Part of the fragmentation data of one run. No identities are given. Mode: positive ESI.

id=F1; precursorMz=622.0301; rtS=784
622.0287:100%
620.3755:10%
619.3625:15%
618.9266:5%
567.5753:3%
541.0128:4%
539.9985:10%
536.6572:3%
478.9864:3%
477.9891:6%
475.9948:5%
451.0075:3%
434.9762:3%
428.6877:3%
417.2863:5%
415.9208:4%
393.9780:7%
375.8906:3%
352.9528:5%
351.9555:4%
348.7897:3%
340.9514:4%
329.9713:3%
309.9679:3%
304.9275:3%
291.9283:3%
290.9260:3%
287.9531:5%
276.8558:4%
272.9403:3%
269.9345:7%
215.1410:3%
207.9579:3%
202.8882:5%
175.1317:5%
136.9982:3%

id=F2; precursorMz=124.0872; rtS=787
124.0875:100%
80.0541:3%

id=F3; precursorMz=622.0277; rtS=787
622.0300:100%
620.3631:7%
619.3655:23%
602.0002:5%
601.6662:4%
590.8438:4%
585.6996:4%
558.0432:5%
541.0043:6%
540.0105:14%
490.8427:4%
480.1608:5%
465.7411:4%
430.8189:4%
413.9867:4%
391.7940:4%
373.9012:4%
349.8830:4%
333.9454:7%
296.8622:4%
285.9560:6%
269.2351:4%
268.9837:8%
253.9524:4%
247.9313:6%
246.9192:8%
245.9403:8%
243.9478:7%
239.9393:6%
229.9176:4%
226.9598:6%
212.9175:4%
201.0157:4%
193.9238:4%
185.9509:6%
184.8855:8%

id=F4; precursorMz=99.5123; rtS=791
99.5125:100%
98.0048:24%
97.5132:15%
97.0084:64%
89.0039:12%
85.2609:15%

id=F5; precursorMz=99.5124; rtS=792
97.0107:100%
89.0033:26%
88.0051:30%

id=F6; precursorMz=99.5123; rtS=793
98.0062:13%
97.0091:100%
96.9830:4%
96.0128:3%
91.0140:3%
88.0050:16%
87.9893:3%

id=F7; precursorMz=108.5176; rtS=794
106.0147:17%
100.0098:15%
98.9125:8%
98.0134:94%
97.9469:8%
97.0092:100%
88.0028:21%
84.0009:16%

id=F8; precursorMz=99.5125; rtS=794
98.0060:26%
97.0103:100%
92.9430:4%
88.1126:3%
88.0052:68%
87.0050:12%
74.9360:4%

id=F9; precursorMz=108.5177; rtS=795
107.0156:22%
100.0118:8%
98.0128:100%
97.0105:23%
96.0085:9%
89.9371:5%
89.0067:6%
88.0038:19%
79.9411:6%
74.9408:6%

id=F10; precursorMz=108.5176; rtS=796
107.0111:13%
106.0177:38%
105.0133:9%
104.0568:6%
101.0656:11%
99.0153:8%
98.0128:100%
97.0141:31%
96.0115:22%
88.0050:8%
87.0021:11%
83.9966:8%

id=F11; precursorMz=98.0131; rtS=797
98.0117:100%
96.0083:43%
89.9519:12%
89.0074:18%
88.0016:29%
76.9331:16%

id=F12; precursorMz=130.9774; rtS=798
128.0114:19%
126.9709:7%
120.9795:16%
120.9647:21%
120.0255:11%
119.9747:15%
119.9609:12%
119.0147:100%
118.9922:17%
118.0179:9%
116.9726:10%
111.0200:43%
110.0124:12%
109.9939:15%
109.0175:28%
107.0135:13%
106.0164:22%
100.0082:13%
97.1139:7%
97.0037:24%
89.0026:8%
86.0970:14%

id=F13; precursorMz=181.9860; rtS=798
177.9551:15%
176.9827:12%
166.1550:6%
161.9738:8%
159.9669:25%
158.9714:100%
156.9994:9%
156.9789:21%
155.9746:17%
141.9601:15%
140.9623:36%
139.9202:5%
132.9569:9%
123.9663:9%
119.9477:6%
117.9442:7%
114.9505:10%
113.9525:9%
102.9466:12%
97.9696:5%
96.9745:23%
84.9582:6%

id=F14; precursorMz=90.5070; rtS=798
88.0221:31%
88.0035:100%
87.0032:13%
79.0000:15%
74.9342:12%

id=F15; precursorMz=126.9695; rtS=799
126.9727:16%
121.0371:5%
120.9790:10%
118.9705:11%
117.9592:31%
116.9726:100%
116.0409:9%
115.9631:3%
115.0291:6%
113.9626:5%
110.9784:7%
108.9606:6%
105.0295:9%
103.9575:8%
103.9393:5%
102.9695:11%
93.0229:7%
88.0251:8%
85.9635:6%
85.9467:12%
84.9587:48%
83.9321:5%

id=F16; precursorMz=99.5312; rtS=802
98.0073:17%
97.0263:22%
97.0101:100%
96.0128:31%
94.9459:2%
92.9465:12%
89.0040:8%
88.0227:4%
88.0032:26%
87.0036:45%
79.0167:8%
78.9991:18%
77.9968:6%
74.9393:7%

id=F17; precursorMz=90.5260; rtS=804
89.0245:5%
88.0229:100%
88.0046:43%
87.9521:12%
87.9027:9%
87.0052:53%
86.9812:7%
79.0184:29%
77.9996:10%

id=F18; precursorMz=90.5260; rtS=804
89.0023:8%
88.0224:100%
88.0007:26%
87.0031:67%
79.0113:5%
77.9969:10%

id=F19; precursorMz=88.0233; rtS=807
86.0034:100%
79.0197:54%

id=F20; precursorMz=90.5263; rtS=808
89.0250:13%
88.0227:61%
88.0061:22%
87.9830:12%
87.0028:100%
79.0127:13%

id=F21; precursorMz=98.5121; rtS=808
97.0088:9%
96.0092:70%
95.0209:5%
89.0077:6%
87.0042:100%
86.0068:10%
77.9987:12%

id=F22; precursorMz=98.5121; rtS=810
97.0070:4%
96.0092:100%
95.0095:3%
90.9482:4%
87.0038:78%
86.0030:2%
79.0196:5%

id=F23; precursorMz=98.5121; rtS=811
97.0115:3%
96.0091:100%
95.0092:9%
90.9468:9%
88.0216:6%
88.0011:3%
87.0043:58%
86.0047:5%
83.0165:3%
79.0166:3%
77.9990:6%

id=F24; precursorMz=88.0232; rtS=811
86.0056:100%
77.9987:21%
74.9380:43%

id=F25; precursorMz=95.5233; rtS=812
93.0192:100%
87.0050:24%
84.0155:12%
83.0371:12%
75.0430:9%

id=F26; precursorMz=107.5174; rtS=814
105.0298:7%
104.0186:6%
102.0272:8%
98.0166:5%
96.1179:6%
95.9961:5%
95.0125:16%
93.0208:100%
90.9472:3%
86.0068:13%
84.0154:22%
82.9787:5%

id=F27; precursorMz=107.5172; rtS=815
105.0300:13%
102.0244:4%
100.9902:4%
97.1182:2%
95.0127:28%
94.0185:7%
93.0203:100%
92.9655:3%
87.0108:6%
86.0070:14%
84.0142:13%
81.9967:6%
75.0106:15%

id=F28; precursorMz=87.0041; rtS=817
87.0031:80%
84.0153:100%
75.0099:40%
74.9751:21%

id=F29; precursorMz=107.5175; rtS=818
104.0168:9%
99.0694:10%
97.0111:9%
96.0117:36%
95.0130:20%
93.0204:100%
91.9337:12%
88.9508:7%
87.0031:36%
86.9740:9%
86.0072:33%
84.0149:26%
82.9801:7%
77.9995:10%

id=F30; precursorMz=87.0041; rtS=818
87.0043:100%
84.0833:14%
84.0153:56%
83.9912:34%

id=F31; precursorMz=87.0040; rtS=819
87.0044:47%
84.0157:100%
75.0534:36%
75.0073:32%

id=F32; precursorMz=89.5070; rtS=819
87.0043:100%
77.9984:5%

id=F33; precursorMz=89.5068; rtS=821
88.0046:2%
87.0038:100%
86.0069:2%
77.9959:2%

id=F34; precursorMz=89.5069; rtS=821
87.0040:100%
77.9959:2%

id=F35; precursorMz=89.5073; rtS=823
87.0039:100%
86.0066:6%
77.9991:7%

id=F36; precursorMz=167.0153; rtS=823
162.0099:59%
159.9671:4%
156.9735:16%
149.0842:10%
149.0105:5%
147.0297:12%
145.9645:15%
145.0484:8%
144.9830:7%
143.9981:37%
143.9696:15%
141.9864:10%
140.9553:6%
138.9769:7%
137.0042:10%
131.9731:4%
131.0678:7%
131.0001:7%
130.9776:6%
126.9722:12%
125.9855:54%
120.9821:7%
120.0776:13%
114.9706:9%
113.9637:13%
112.9960:9%
112.9554:6%
103.9423:7%
86.8666:10%
84.9601:100%

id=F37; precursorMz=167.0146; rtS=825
164.9874:6%
163.0120:8%
162.2024:7%
162.0068:56%
157.9748:7%
156.9737:9%
149.0128:13%
148.9395:6%
145.9614:9%
144.9821:8%
143.9971:100%
142.9812:13%
141.0280:17%
135.1578:13%
134.9740:9%
133.9677:9%
129.9670:9%
129.0179:10%
127.9710:9%
126.9677:15%
125.9867:55%
121.9729:11%
120.0801:20%
120.0150:9%
119.9476:9%
102.9705:27%
100.9688:8%
97.9661:7%
90.9497:12%
85.9618:10%
84.9589:39%

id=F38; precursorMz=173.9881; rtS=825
167.9516:5%
165.0016:16%
160.9916:15%
159.9657:13%
156.9671:11%
154.9458:8%
153.9558:7%
152.9442:5%
151.9363:11%
150.9749:11%
150.9378:7%
150.9008:7%
150.0138:100%
149.9824:10%
149.9390:36%
149.9049:6%
148.9732:14%
146.9999:8%
146.9652:6%
143.9725:7%
143.9337:5%
141.9529:8%
137.9691:7%
133.9266:12%
132.0094:8%
131.9720:8%
131.9292:24%
131.8910:8%
125.0212:8%
122.0201:8%
115.0381:8%
100.8810:8%
99.0031:9%
95.0674:8%
92.9003:6%
83.0154:11%

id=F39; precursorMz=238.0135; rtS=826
238.0100:37%
231.9313:25%
213.9300:32%
208.0054:32%
206.9009:11%
204.9407:13%
200.9458:13%
195.0534:16%
195.0180:100%
194.9924:9%
191.9784:16%
190.9974:34%
182.9811:8%
179.8797:9%
177.9967:39%
177.0078:43%
175.1161:10%
174.9867:10%
172.9816:16%
168.9810:12%
166.9864:12%
166.9598:9%
165.9822:10%
164.9848:74%
163.9496:12%
159.9704:11%
151.9785:9%
150.9915:8%
145.9536:10%
134.9597:11%
131.9785:13%
131.0007:21%
129.9709:8%
116.9614:16%
113.9661:18%
87.9602:8%

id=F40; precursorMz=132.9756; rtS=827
129.9809:9%
126.9686:7%
123.0225:8%
122.0176:15%
121.9677:8%
121.0331:60%
116.9625:16%
115.9639:7%
114.0100:4%
113.9648:100%
112.0299:79%
108.9907:8%
108.9649:7%
101.0078:11%
99.0215:14%
99.0040:8%
92.8980:9%
90.9491:8%
90.9030:31%
89.0193:9%
86.0965:28%
84.9569:10%

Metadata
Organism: Mus musculus
Acquired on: maXis
Material: liver
Treatment: poly I:C, Streptococcus
Data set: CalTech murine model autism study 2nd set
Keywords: mouse, autism, fecal, brain, placenta, intestine
